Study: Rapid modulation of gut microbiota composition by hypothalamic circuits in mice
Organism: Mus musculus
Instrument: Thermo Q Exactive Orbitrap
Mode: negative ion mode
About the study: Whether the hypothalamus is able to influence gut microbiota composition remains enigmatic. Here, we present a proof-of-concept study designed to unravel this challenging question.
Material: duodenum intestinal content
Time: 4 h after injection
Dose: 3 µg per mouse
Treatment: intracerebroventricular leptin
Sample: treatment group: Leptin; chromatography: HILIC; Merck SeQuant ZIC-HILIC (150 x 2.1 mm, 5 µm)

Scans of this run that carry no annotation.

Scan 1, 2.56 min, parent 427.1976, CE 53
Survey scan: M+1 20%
Peak m/z: 55.019 71.014 75.009 85.030 91.989 91.994 152.198 401.874 405.335 427.200
int: 28 46 36 25 26 24 24 25 25 100

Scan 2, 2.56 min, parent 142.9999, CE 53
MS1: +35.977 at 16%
Peak m/z: 58.352 72.497 80.562
int: 80 100 94

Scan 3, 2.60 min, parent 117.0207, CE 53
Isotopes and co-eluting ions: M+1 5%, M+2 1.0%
Peak m/z: 73.030 99.010 117.021
int: 100 8 25

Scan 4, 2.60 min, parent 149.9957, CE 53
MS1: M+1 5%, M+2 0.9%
Peak m/z: 54.442 60.381 91.990 96.477 106.006 149.996
int: 30 34 77 32 75 100

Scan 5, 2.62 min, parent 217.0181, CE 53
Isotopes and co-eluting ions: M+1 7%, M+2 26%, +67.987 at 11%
Peak m/z: 62.920 74.067 79.958 90.930 91.991 106.044 107.052 119.052 137.062 217.018
int: 7 7 42 8 13 27 9 32 100 35

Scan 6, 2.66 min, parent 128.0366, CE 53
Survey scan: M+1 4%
Peak m/z: 91.991 105.145 115.706 128.037
int: 5 4 4 100

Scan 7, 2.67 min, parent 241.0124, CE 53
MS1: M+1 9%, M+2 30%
Peak m/z: 50.224 59.014 109.813 109.821 112.990 125.512 143.719 205.037
int: 66 100 70 66 78 77 75 74

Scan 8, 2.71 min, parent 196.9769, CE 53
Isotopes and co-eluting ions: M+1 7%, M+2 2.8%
Peak m/z: 59.014 71.014 79.958 80.966 96.961 99.010 178.967 196.977
int: 81 32 79 89 100 52 50 98

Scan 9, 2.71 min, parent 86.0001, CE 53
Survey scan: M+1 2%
Peak m/z: 52.153 64.456 86.000
int: 7 9 100

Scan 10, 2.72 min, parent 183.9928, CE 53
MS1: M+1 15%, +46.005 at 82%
Peak m/z: 68.996 69.999 91.989 94.008 94.858 112.987 113.990
int: 100 51 19 5 5 6 21

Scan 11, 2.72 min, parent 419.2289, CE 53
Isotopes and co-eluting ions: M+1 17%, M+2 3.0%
Peak m/z: 64.919 75.009 85.030 116.145 209.236 347.036 419.229
int: 14 50 42 17 17 17 100

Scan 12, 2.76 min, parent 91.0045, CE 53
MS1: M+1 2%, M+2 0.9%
Peak m/z: 64.883 72.112 81.205
int: 100 72 90

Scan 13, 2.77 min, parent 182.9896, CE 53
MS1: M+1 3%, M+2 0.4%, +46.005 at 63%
Peak m/z: 68.996 112.987
int: 100 24

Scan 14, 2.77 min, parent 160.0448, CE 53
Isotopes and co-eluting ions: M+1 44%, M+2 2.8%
Peak m/z: 50.171 50.941 60.389 61.297 64.142 76.238 79.940 89.747 99.747
int: 69 85 71 75 75 79 83 100 90

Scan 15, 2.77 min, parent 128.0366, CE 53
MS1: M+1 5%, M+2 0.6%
Peak m/z: 51.299 56.325 58.020 58.326 63.831 64.506 78.160 84.944 91.991
int: 19 20 23 20 21 20 20 61 100

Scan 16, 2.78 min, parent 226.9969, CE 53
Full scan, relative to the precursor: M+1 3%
Peak m/z: 68.769 75.832 91.988 151.438 168.905 171.140 210.685
int: 77 75 100 73 77 83 78

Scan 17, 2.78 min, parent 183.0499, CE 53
Peak m/z: 68.996 112.987
int: 100 27

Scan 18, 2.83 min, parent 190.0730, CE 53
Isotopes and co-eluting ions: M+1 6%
Peak m/z: 79.958 80.966 91.993 94.050 133.993 157.170
int: 100 52 27 25 28 27

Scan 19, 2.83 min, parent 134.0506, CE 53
Peak m/z: 64.004 91.989 91.993 127.021 134.050
int: 38 55 61 38 100

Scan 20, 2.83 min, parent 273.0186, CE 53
Peak m/z: 68.996 77.097 91.989 96.961 133.031 134.039 137.026 149.062 178.028 193.051
int: 37 8 26 10 58 100 12 18 59 40

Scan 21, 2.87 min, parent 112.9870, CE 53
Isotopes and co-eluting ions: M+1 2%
Peak m/z: 68.996 112.987
int: 100 3

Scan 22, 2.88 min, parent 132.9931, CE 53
Peak m/z: 55.954 60.064 68.996 91.990 112.987
int: 7 7 100 10 12

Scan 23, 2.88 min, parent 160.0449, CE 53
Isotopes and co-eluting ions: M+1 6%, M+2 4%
Peak m/z: 52.901 81.521 114.232 129.862
int: 87 100 94 100

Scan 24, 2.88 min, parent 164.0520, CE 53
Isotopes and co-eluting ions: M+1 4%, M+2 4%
Peak m/z: 66.142 76.046 110.104
int: 100 65 86

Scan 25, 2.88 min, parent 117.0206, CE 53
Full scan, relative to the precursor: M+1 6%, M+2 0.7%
Peak m/z: 59.014 72.993 88.070 91.988
int: 100 28 21 24

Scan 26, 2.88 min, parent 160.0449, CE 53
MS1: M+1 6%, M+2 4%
Peak m/z: 56.371 81.287 91.993
int: 93 95 100

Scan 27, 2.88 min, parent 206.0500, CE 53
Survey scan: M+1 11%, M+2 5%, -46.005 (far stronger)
Peak m/z: 93.050 114.055 118.031 160.045 162.058 181.002
int: 36 34 41 100 44 32

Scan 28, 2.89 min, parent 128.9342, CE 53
Peak m/z: 64.886 67.919 71.074 74.900 84.944 89.127 91.989 91.994 105.005
int: 30 28 28 31 100 30 91 49 33

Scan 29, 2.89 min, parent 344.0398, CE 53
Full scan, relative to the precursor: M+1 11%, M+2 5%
Peak m/z: 68.996 91.991 284.964 312.132
int: 100 43 16 15

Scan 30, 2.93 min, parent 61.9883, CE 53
Peak m/z: 61.988
int: 100

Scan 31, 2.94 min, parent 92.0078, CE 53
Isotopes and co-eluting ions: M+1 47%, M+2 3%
Peak m/z: 54.318 58.139 59.448 80.153 83.053
int: 87 100 87 90 93

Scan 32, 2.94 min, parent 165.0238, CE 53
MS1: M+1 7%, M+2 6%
Peak m/z: 52.507 59.758 62.362 65.345 69.728 79.958 80.966 82.943 87.722 96.327
int: 3 3 4 4 3 13 100 3 5 3

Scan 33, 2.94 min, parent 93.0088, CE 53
Peak m/z: 54.020 65.015 65.999 85.036 93.010
int: 21 54 37 20 100

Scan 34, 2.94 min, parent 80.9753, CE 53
Peak m/z: 51.660 56.125 77.292
int: 74 87 100

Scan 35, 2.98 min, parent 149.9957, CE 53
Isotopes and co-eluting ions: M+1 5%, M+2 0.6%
Peak m/z: 65.010 84.974 91.892 91.991 106.006 149.996
int: 22 21 21 30 39 100

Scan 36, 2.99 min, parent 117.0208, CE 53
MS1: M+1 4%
Peak m/z: 71.046 73.030 91.994 99.010 117.021
int: 2 100 3 6 23

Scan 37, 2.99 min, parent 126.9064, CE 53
Peak m/z: 82.947 91.993 126.907
int: 3 1 100

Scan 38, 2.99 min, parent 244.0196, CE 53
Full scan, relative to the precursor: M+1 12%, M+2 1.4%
Peak m/z: 91.990 118.031 120.047 132.047 134.063 144.046 147.034 160.043 162.057 206.047
int: 10 48 20 16 16 10 41 16 100 31

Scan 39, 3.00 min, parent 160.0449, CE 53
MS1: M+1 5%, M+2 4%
Peak m/z: 91.990 102.936 109.129 118.031
int: 94 64 59 100

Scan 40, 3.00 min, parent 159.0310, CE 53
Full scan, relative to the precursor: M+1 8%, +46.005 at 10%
Peak m/z: 57.035 60.294 63.621 75.868 90.347 91.991 96.019 111.682
int: 57 60 57 61 77 100 63 73

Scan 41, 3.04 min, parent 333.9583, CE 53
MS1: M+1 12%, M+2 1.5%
Peak m/z: 126.907
int: 100

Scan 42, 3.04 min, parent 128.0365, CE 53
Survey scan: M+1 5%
Peak m/z: 51.215 53.149 54.010 64.326 99.416 121.627 128.037
int: 8 7 7 11 8 10 100

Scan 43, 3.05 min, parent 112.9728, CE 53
Peak m/z: 68.996 81.954 97.949 112.973
int: 100 27 5 26

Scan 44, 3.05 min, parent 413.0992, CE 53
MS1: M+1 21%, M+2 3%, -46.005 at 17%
Peak m/z: 91.992 118.032 120.047 132.047 134.063 147.034 160.042 162.057 206.047 217.770
int: 25 41 19 14 19 42 31 100 22 9

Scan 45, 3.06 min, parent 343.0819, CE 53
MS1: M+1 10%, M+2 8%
Peak m/z: 60.968 79.958 80.966 91.990 95.953 110.977
int: 5 100 8 17 20 100

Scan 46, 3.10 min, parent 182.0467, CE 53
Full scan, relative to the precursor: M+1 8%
Peak m/z: 72.101 108.047 138.058 153.874
int: 13 100 99 14

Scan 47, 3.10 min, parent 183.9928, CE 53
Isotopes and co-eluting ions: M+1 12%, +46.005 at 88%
Peak m/z: 68.996 69.999 91.990 112.988 113.991
int: 100 49 7 8 18

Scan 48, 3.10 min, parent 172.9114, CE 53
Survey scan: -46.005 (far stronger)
Peak m/z: 76.016 91.989 105.105 110.104 126.907
int: 11 39 9 9 100

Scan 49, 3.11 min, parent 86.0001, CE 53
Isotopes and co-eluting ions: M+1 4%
Peak m/z: 52.212 57.046 57.107 73.925 78.313 86.000
int: 9 11 9 10 11 100

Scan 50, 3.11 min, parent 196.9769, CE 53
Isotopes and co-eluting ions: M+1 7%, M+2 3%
Peak m/z: 58.030 63.047 79.958 80.966 91.990 97.047
int: 100 34 91 82 61 40

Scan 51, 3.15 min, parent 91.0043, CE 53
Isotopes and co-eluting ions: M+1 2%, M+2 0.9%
Peak m/z: 52.732 56.732 56.816 64.470
int: 83 100 85 98

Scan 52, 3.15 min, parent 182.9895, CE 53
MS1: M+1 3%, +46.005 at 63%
Peak m/z: 68.996 112.987
int: 100 24

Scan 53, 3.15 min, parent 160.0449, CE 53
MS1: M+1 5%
Peak m/z: 50.699 51.193 51.343 55.887
int: 81 100 96 90

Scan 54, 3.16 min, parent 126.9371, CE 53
Peak m/z: 126.907
int: 100

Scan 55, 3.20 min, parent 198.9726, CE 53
Peak m/z: 59.014 73.963 81.954 82.961 91.991 98.957 99.009 105.045 154.038 198.973
int: 100 48 52 91 86 48 56 50 48 86

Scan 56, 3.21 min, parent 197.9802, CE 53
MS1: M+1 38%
Peak m/z: 59.014 60.017 79.958 80.966 91.988 91.994 96.961 179.970 192.070 197.980
int: 56 64 51 78 82 71 59 50 38 100

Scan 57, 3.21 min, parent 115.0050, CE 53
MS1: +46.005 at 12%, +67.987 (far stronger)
Peak m/z: 51.509 61.763 63.707 71.015 88.600
int: 81 84 87 100 89

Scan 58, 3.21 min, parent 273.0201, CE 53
Peak m/z: 56.597 56.752 68.996 69.471 70.300 114.217 156.975 188.791
int: 24 22 100 24 24 27 31 39

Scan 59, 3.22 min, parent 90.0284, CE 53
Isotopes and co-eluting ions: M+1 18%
Peak m/z: 58.491 62.389 75.397 77.820 84.323 90.029
int: 31 31 39 31 40 100

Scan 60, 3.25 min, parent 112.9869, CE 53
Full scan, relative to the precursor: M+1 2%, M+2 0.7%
Peak m/z: 68.996 81.954 112.988
int: 100 9 3

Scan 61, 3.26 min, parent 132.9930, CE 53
Peak m/z: 53.035 68.996 91.993 103.144 127.171
int: 9 100 47 11 12

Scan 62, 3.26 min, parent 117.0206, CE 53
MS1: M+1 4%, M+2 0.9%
Peak m/z: 63.730 67.576 72.993 77.659 91.992 99.722 102.190 113.565
int: 64 61 100 58 90 61 75 67

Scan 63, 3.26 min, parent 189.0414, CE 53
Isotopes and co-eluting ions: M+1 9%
Peak m/z: 66.025 69.919 74.954 91.989 99.010 115.922 129.020 189.043
int: 24 29 28 100 54 31 64 37

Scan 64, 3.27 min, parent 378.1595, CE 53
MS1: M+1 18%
Peak m/z: 79.958 91.993 124.009 144.935 150.148 173.048 189.791 195.955 363.385 378.161
int: 100 5 59 4 4 4 5 4 4 14

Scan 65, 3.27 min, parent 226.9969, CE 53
Peak m/z: 55.991 91.993 95.051 126.906 188.063
int: 16 19 20 100 15

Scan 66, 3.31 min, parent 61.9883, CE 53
Peak m/z: 61.988
int: 100

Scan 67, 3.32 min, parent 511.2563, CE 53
Peak m/z: 79.958 80.957 80.966 106.982 124.009 511.256
int: 100 3 10 9 4 62

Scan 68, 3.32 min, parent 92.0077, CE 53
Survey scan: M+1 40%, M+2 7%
Peak m/z: 53.038 90.107
int: 83 100

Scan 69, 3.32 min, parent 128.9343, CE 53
Peak m/z: 84.944 91.990 108.073
int: 100 35 9

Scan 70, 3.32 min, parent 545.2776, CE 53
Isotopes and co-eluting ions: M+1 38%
Peak m/z: 79.958 80.966 91.989 91.995 95.953 96.961 545.278
int: 51 5 4 2 3 100 56

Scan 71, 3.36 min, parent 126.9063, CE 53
Peak m/z: 65.963 82.947 91.993 108.942 126.907
int: 1 18 1 1 100

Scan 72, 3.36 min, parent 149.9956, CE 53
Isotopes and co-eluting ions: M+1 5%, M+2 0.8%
Peak m/z: 52.013 74.978 91.991 106.006 149.995
int: 17 21 99 36 100

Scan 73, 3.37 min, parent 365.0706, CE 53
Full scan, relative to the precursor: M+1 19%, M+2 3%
Peak m/z: 79.958 106.044 121.031 147.047 149.062 160.054 241.124 267.103 285.112 365.071
int: 49 10 48 11 14 14 100 34 20 48

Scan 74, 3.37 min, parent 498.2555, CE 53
Peak m/z: 79.958 80.966 81.954 106.982 124.009
int: 100 15 2 12 8

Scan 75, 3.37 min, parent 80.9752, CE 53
Peak m/z: 51.502 52.748 73.275 78.377
int: 71 85 100 89

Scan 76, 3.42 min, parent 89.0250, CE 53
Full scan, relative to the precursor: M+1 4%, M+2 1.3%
Peak m/z: 53.998 71.014 79.052 87.009 89.025
int: 1 2 1 2 100

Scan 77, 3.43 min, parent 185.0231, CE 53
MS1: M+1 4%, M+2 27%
Peak m/z: 54.002 68.996 91.988 91.993 99.852 114.992
int: 37 100 51 60 45 48

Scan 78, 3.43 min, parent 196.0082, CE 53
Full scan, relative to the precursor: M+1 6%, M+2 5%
Peak m/z: 79.958 91.991 116.052 196.010
int: 44 20 100 12

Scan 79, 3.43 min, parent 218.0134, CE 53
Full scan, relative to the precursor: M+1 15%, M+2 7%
Peak m/z: 54.516 66.173 78.851 79.958 91.991 190.850
int: 5 6 6 100 8 7

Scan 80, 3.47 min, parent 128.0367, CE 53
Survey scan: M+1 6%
Peak m/z: 57.071 77.089 103.067 128.037
int: 11 13 18 100

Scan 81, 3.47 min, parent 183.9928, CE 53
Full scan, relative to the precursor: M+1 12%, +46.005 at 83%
Peak m/z: 54.053 68.996 69.999 91.991 112.987 113.990
int: 3 100 57 23 16 22

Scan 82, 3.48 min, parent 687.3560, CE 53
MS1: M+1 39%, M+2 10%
Peak m/z: 79.958 80.965 106.982 122.114 124.009 498.290 605.907 625.702 653.423
int: 100 12 11 3 5 69 2 2 3

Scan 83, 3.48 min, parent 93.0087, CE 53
Peak m/z: 64.007 65.015 65.999 93.011
int: 55 99 45 100

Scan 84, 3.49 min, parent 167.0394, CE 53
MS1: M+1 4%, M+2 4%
Peak m/z: 50.931 68.996 80.966 92.041 99.920
int: 7 34 100 9 9

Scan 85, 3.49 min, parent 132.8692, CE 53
Peak m/z: 68.916 68.996 98.036 112.987 132.869
int: 9 100 11 24 69

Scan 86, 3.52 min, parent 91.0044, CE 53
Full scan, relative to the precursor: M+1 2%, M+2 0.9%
Peak m/z: 62.535 67.207 71.810 72.038 74.931 78.401 81.387
int: 100 81 82 90 94 91 97

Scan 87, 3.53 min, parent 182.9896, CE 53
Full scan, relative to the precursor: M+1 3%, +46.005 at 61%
Peak m/z: 68.996 112.987
int: 100 26

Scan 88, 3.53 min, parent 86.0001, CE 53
Peak m/z: 65.924 71.133 86.000
int: 7 9 100

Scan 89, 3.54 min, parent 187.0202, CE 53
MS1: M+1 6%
Peak m/z: 53.639 91.992 175.695
int: 82 100 98

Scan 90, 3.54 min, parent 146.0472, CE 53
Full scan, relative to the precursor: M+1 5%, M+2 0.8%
Peak m/z: 52.979 74.025 91.990 140.874
int: 46 100 68 51

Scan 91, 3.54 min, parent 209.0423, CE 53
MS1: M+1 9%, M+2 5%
Peak m/z: 56.030 61.988 91.991 119.870
int: 4 100 8 5

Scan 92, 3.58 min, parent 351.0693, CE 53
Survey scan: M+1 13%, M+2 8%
Peak m/z: 60.088 66.929 94.964 128.037 351.073
int: 30 42 42 100 53

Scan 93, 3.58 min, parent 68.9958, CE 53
Peak m/z: 63.501 63.749 65.572
int: 90 97 100

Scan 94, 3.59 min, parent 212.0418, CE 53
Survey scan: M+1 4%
Peak m/z: 54.408 56.801 59.960 61.395 61.988 91.993 92.741 97.531 104.505
int: 3 3 3 3 100 6 3 3 3

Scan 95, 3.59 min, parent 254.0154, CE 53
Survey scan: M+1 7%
Peak m/z: 57.643 61.642 61.988 63.425 63.531 107.038 138.719 203.752
int: 5 5 100 4 4 6 5 6

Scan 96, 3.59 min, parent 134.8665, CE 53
Peak m/z: 65.015 89.025 91.992 92.026 134.867
int: 14 27 12 36 100

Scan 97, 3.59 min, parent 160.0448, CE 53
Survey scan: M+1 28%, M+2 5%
Peak m/z: 56.422 61.977 68.468 76.689 94.966
int: 86 95 100 97 95

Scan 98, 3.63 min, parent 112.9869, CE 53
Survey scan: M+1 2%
Peak m/z: 68.996 91.989 112.987
int: 100 2 3

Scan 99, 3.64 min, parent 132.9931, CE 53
Peak m/z: 57.569 59.246 61.475 68.996 79.454 81.861 111.273 112.987 116.328
int: 9 8 9 100 9 8 9 18 10

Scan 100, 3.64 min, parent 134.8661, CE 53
Peak m/z: 55.997 65.014 82.967 89.025 91.991 92.026 134.867
int: 8 9 9 18 12 47 100

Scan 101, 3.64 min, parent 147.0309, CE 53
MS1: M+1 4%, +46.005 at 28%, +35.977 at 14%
Peak m/z: 87.112 87.118 91.991 130.921
int: 68 59 100 83

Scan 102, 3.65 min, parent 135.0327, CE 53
Peak m/z: 91.991 92.026 135.033
int: 38 100 44

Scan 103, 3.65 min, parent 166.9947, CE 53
Peak m/z: 68.996 80.966 91.989 91.995 127.839
int: 100 59 78 61 28

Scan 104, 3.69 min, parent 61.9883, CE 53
Peak m/z: 61.988
int: 100

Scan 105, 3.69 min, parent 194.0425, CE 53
Peak m/z: 54.650 61.988 66.215 79.958 91.994 107.357 121.770 126.406
int: 2 100 2 4 7 3 3 3

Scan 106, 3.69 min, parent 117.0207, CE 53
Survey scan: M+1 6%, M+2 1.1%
Peak m/z: 50.392 55.760 55.778 62.890 65.707 73.552 82.626 91.990 93.789 110.017
int: 43 42 39 55 49 52 54 100 52 52

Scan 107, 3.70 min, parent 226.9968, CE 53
Peak m/z: 50.299 58.343 61.339 81.652 91.990 97.202 101.154 111.124 215.620
int: 51 54 54 78 100 70 73 64 79

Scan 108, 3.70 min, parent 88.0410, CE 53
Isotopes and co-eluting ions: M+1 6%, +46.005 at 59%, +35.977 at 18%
Peak m/z: 54.370 55.495 60.871 66.677 71.525 72.576 88.041
int: 37 41 46 40 53 45 100

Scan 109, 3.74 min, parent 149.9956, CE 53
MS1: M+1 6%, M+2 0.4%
Peak m/z: 74.146 86.694 106.006 110.710 149.996
int: 21 24 33 22 100

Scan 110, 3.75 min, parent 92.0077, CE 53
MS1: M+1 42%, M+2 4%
Peak m/z: 57.828 64.181 72.207
int: 86 99 100

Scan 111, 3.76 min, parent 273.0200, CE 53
Peak m/z: 50.971 64.927 68.996 76.993 91.992 140.961
int: 45 37 100 43 82 42

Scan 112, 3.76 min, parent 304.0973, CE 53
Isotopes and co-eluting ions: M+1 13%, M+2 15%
Peak m/z: 85.891 91.992 138.072 145.021 249.732
int: 100 94 98 88 90

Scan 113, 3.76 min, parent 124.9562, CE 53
Peak m/z: 53.631 61.063 61.988 81.816 96.961 98.528 120.493
int: 9 10 16 12 100 11 13

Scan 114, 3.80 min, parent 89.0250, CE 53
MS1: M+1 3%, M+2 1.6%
Peak m/z: 71.014 76.781 87.010 87.426 89.025
int: 3 1 1 1 100

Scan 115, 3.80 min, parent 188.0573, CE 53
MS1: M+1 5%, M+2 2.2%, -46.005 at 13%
Peak m/z: 59.014 102.057 128.037 188.058
int: 74 100 89 88

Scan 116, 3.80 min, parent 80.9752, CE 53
Peak m/z: 71.020 71.888 75.082
int: 91 100 89

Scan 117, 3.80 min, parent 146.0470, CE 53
Peak m/z: 54.682 61.109 74.025 77.305 91.987 91.993
int: 31 31 84 30 58 100

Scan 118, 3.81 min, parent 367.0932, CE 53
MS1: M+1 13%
Peak m/z: 61.988 68.996 83.921 265.848 310.935 315.724
int: 100 97 61 73 67 61
